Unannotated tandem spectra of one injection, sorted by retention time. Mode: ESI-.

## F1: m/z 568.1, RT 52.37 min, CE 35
strong (>30%): 347.9
medium (5-30%): 207.1 304.0
weak (<5%): 219.0 348.9 499.0 510.8 521.6 522.8 548.7

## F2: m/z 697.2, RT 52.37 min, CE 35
strong (>30%): 347.9 538.0 593.2 599.4 619.0 640.5 653.0
medium (5-30%): 206.9 286.8 304.1 556.0 560.2 575.2 581.9 594.2 600.6 601.7 617.1 619.9 629.7 638.6 641.1 649.4 650.3 651.3 652.3 654.2 663.1

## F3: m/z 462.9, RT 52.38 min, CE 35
strong (>30%): 404.8
medium (5-30%): 218.8 403.9 405.8 415.9
weak (<5%): 161.0 220.9 394.9 402.9 417.1

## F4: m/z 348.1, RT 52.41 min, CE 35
strong (>30%): 207.0 304.0
medium (5-30%): 290.9
weak (<5%): 208.0 278.9 305.1

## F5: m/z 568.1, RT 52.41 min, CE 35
strong (>30%): 347.9
medium (5-30%): 207.0 304.1
weak (<5%): 218.8 500.1 500.8 506.2 508.6 521.9 549.5

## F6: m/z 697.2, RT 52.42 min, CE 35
strong (>30%): 347.9 537.9 593.1 599.3 600.5 601.4 652.9 653.9
medium (5-30%): 207.0 270.0 304.3 326.9 499.3 538.8 540.9 575.2 582.2 593.9 606.2 618.4 619.2 620.1 628.3 637.4 638.7 640.8 649.9 650.9

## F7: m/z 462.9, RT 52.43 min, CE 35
strong (>30%): 404.8
medium (5-30%): 403.9 405.8
weak (<5%): 160.9 219.0 221.0 394.8 415.8 416.9 417.8 444.1 444.9

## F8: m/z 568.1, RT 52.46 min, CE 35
strong (>30%): 347.9
medium (5-30%): 206.9 348.8 521.7
weak (<5%): 219.1 304.1 432.6 498.7 500.7 505.9 508.7 510.9 520.7 549.6

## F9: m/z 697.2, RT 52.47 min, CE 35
strong (>30%): 347.9 537.9 593.0 599.3 600.4 618.9 638.5 640.9 653.2
medium (5-30%): 207.0 304.1 327.9 459.7 460.3 493.8 494.7 515.2 555.9 582.0 594.1 619.9 639.8 649.0 650.1 651.0 652.0 654.2 663.4

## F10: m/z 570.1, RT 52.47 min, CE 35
strong (>30%): 347.8
medium (5-30%): 207.0 304.3 349.0 350.0 500.6 510.9 524.0
weak (<5%): 220.9 306.2 432.7 502.6 508.1 522.8 524.9

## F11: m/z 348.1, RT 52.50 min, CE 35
strong (>30%): 207.0 304.0
medium (5-30%): 290.8
weak (<5%): 208.0 305.2

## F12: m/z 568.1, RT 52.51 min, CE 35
strong (>30%): 347.8
medium (5-30%): 207.0 303.9 521.7
weak (<5%): 348.8 498.8 500.9 506.3 520.9 522.8 549.8

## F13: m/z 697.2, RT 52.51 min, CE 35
strong (>30%): 348.0 593.1 599.3 600.4 618.8 638.9 640.8 653.3
medium (5-30%): 207.1 287.0 304.1 347.3 459.8 520.1 538.0 560.6 561.8 582.1 583.1 594.0 601.4 613.7 620.3 636.0 649.0 650.0 654.1 678.6

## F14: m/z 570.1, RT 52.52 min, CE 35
strong (>30%): 347.9
medium (5-30%): 207.0 304.1 305.3 348.9 349.8 523.9
weak (<5%): 208.0 416.8 432.7 500.7 501.8 508.2 523.0

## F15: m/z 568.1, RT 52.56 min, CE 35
strong (>30%): 347.8
medium (5-30%): 207.1 304.0 500.8
weak (<5%): 325.0 348.7 432.7 483.6 498.6 499.7 506.4 509.0

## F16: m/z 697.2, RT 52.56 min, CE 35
strong (>30%): 303.9 348.0 494.1 593.0 599.3 600.4 638.8 640.7 651.7 653.0
medium (5-30%): 207.2 281.3 458.2 478.3 515.2 538.0 560.2 561.0 594.0 619.0 620.1 628.8 629.9 649.4 650.2 653.9 677.3 679.1

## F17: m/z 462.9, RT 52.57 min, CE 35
strong (>30%): 404.8
medium (5-30%): 220.9 403.8 405.9
weak (<5%): 160.9 218.9 372.1 394.1 395.0 415.9

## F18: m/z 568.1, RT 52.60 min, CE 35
strong (>30%): 347.8
medium (5-30%): 207.1 304.1 500.7
weak (<5%): 348.8 484.7 498.8 499.8 506.3 509.6 510.8 520.8 521.6 522.6

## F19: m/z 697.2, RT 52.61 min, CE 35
strong (>30%): 207.0 347.9 494.1 593.0 599.3 600.5 619.0 628.6 638.8 640.6 649.9 653.2
medium (5-30%): 303.8 349.1 452.2 515.9 538.0 560.7 561.8 582.1 594.0 601.4 613.9 621.2 637.2 651.1 651.7 653.9

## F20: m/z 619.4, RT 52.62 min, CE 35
strong (>30%): 482.8 550.6 551.8 571.6 572.5 574.4
medium (5-30%): 257.1 353.0 354.3 364.9 397.0 413.5 442.7 458.1 461.0 489.1 493.2 503.2 516.7 528.1 534.1 540.2 552.5 558.2 573.6 576.8 600.6 601.6

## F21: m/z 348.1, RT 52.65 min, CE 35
strong (>30%): 207.0 304.0
medium (5-30%): 290.9 305.0
weak (<5%): 208.1 278.8

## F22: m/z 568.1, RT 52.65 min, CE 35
strong (>30%): 347.9
medium (5-30%): 207.1 304.1 349.0
weak (<5%): 218.9 432.7 484.9 498.7 500.4 506.3 511.0

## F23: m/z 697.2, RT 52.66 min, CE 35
strong (>30%): 347.9 538.0 593.1 599.3 618.9 653.1
medium (5-30%): 206.9 287.1 304.4 388.1 460.1 494.3 538.7 541.0 560.7 583.1 594.1 600.4 601.2 620.8 628.7 638.9 639.9 640.8 649.4 650.1 651.3 653.9

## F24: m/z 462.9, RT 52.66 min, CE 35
strong (>30%): 404.8
medium (5-30%): 219.0 220.9 403.7 405.8
weak (<5%): 395.0 416.0 418.0

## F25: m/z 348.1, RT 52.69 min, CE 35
strong (>30%): 207.0 304.0
medium (5-30%): 290.9
weak (<5%): 208.0 278.9 305.1

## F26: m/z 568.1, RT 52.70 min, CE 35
strong (>30%): 347.8
medium (5-30%): 206.9 304.0
weak (<5%): 173.9 304.9 323.1 324.9 348.9 432.7 500.4 501.1 521.2 521.9

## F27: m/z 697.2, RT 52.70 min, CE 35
strong (>30%): 347.9 593.1 599.3 619.0 640.9 652.9 654.0
medium (5-30%): 207.1 304.2 388.0 491.5 493.9 504.2 516.3 537.8 538.7 546.0 594.1 600.4 601.4 620.1 623.5 628.5 638.2 639.0 650.0 662.9 683.7

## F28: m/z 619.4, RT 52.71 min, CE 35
strong (>30%): 551.8 571.8 573.7
medium (5-30%): 203.1 321.1 353.6 355.1 391.4 392.1 399.1 406.1 409.3 467.7 483.8 503.6 534.8 550.0 550.7 553.1 557.3 560.3 561.8 574.7 576.5 577.4 584.2 600.9 603.4

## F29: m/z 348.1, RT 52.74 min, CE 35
strong (>30%): 207.0 304.0
medium (5-30%): 291.0 305.1
weak (<5%): 208.0 278.9

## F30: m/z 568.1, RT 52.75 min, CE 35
strong (>30%): 347.8
medium (5-30%): 207.0 304.1
weak (<5%): 218.9 349.0 498.6 500.0 500.9 509.0 511.0 521.6

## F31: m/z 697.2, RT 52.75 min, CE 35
strong (>30%): 347.9 538.0 593.0 594.2 599.3 619.0 640.8
medium (5-30%): 207.0 303.9 417.2 460.0 494.0 539.2 541.1 544.7 575.1 575.8 582.0 600.4 603.3 620.1 628.6 629.7 649.6 651.6 653.1 654.0 678.0

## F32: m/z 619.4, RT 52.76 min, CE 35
strong (>30%): 482.7 484.0 571.6 573.8
medium (5-30%): 220.8 221.7 272.0 319.7 341.8 354.9 372.9 374.8 409.2 410.2 423.0 460.6 464.7 474.3 479.6 484.8 529.6 533.7 550.6 551.9 557.5 576.2 583.5 600.8

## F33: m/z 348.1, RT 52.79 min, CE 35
strong (>30%): 207.0 304.0
medium (5-30%): 290.9
weak (<5%): 208.1 279.0 305.1

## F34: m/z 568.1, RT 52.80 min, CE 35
strong (>30%): 347.8
medium (5-30%): 207.1 304.1 500.8
weak (<5%): 218.9 348.6 498.7 506.4 508.2 521.8

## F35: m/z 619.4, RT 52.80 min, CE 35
strong (>30%): 483.9 505.8 551.8 572.8 573.8
medium (5-30%): 195.1 301.8 354.2 355.2 361.1 397.2 405.0 409.1 460.6 462.9 466.7 481.7 482.7 492.8 549.5 550.2 551.2 571.5 582.0 586.9 593.0 600.6 601.7

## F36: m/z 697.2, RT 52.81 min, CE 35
strong (>30%): 347.8 538.2 593.2 599.3 619.0 638.7 640.7 652.8
medium (5-30%): 304.1 453.1 494.0 549.1 560.8 575.3 582.5 583.2 594.0 600.3 601.6 620.0 628.7 629.5 649.5 650.2 651.3 653.8 656.5 678.3

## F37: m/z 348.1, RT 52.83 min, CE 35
strong (>30%): 207.0 304.0
medium (5-30%): 290.9
weak (<5%): 208.0 278.9 305.1

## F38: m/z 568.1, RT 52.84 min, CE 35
strong (>30%): 347.8
medium (5-30%): 207.0 304.2 500.8 506.1 521.7
weak (<5%): 208.1 432.6 499.0 499.8 535.2 548.7

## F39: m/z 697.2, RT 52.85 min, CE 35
strong (>30%): 347.9 537.9 593.0 599.3 600.3 619.0 640.7 650.8 653.0
medium (5-30%): 207.0 233.2 270.7 303.9 493.9 515.2 515.9 540.9 574.9 582.0 593.9 601.3 602.4 620.0 638.9 639.9 649.0 649.7 654.1

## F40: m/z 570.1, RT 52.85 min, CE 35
strong (>30%): 347.9
medium (5-30%): 206.9 304.1 348.8 349.9 500.6 523.3
weak (<5%): 221.0 416.8 432.7 434.6 502.4 506.8 510.9 524.1 524.8 550.2

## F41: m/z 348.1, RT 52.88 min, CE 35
strong (>30%): 207.0 304.0
medium (5-30%): 290.8
weak (<5%): 208.1 279.0 305.1

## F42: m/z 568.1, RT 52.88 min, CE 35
strong (>30%): 347.9
medium (5-30%): 207.0 304.1 349.0 484.0 521.5
weak (<5%): 167.0 218.8 324.9 432.9 498.9 499.8 500.9 506.4 508.7 520.7

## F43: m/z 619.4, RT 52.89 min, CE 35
strong (>30%): 353.0 482.8 549.5 550.9 552.0 572.6 573.2 573.9 599.5 600.9
medium (5-30%): 308.1 309.1 330.2 343.1 355.2 376.1 376.8 411.7 431.2 461.2 466.0 466.9 483.9 515.0 527.9 550.1 552.9 571.7

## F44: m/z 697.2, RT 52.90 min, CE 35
strong (>30%): 347.9 538.0 592.9 599.3 619.0 640.7
medium (5-30%): 207.0 287.1 304.0 349.0 388.2 494.3 504.2 541.2 560.5 582.1 593.9 600.3 601.3 628.7 629.7 632.8 637.8 638.7 649.2 650.2 651.1 653.1

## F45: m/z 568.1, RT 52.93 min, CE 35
strong (>30%): 347.8
medium (5-30%): 207.1 304.0 500.3
weak (<5%): 218.9 324.9 349.0 432.7 484.9 498.7 506.2 508.9 510.8 521.8 522.6 524.8

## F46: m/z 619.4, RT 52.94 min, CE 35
strong (>30%): 353.0 484.0 541.3 549.7 550.7 571.6 573.1 573.7 574.4
medium (5-30%): 248.3 276.6 374.9 399.3 428.0 435.3 464.5 465.2 472.6 479.9 512.9 522.6 527.0 551.9 556.7 563.6 591.4 601.2 602.1

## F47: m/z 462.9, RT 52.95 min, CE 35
strong (>30%): 404.8
medium (5-30%): 403.8 405.9
weak (<5%): 160.9 162.9 219.0 221.0 402.9 415.8 416.8 443.8

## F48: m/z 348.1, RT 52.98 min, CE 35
strong (>30%): 207.1 304.0
medium (5-30%): 291.0
weak (<5%): 208.2 279.0 305.2

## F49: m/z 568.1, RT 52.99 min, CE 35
strong (>30%): 347.9
medium (5-30%): 207.0 219.0 304.0
weak (<5%): 348.9 498.9 500.7 504.4 506.2 520.3 521.2 522.0

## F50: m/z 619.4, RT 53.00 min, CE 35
strong (>30%): 483.7 551.8 573.8
medium (5-30%): 353.1 354.9 438.2 454.3 457.0 464.9 481.4 482.9 484.5 492.9 517.5 533.7 534.8 535.9 536.5 548.9 549.8 550.5 552.9 557.4 571.9 572.7 574.8 592.5 596.5

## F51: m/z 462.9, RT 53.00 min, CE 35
strong (>30%): 404.9
medium (5-30%): 219.0 220.9 403.8 405.9 417.2
weak (<5%): 160.9 163.0 267.2 394.7 416.2 419.7 443.3

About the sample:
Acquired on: Thermo Scientific LTQ FT
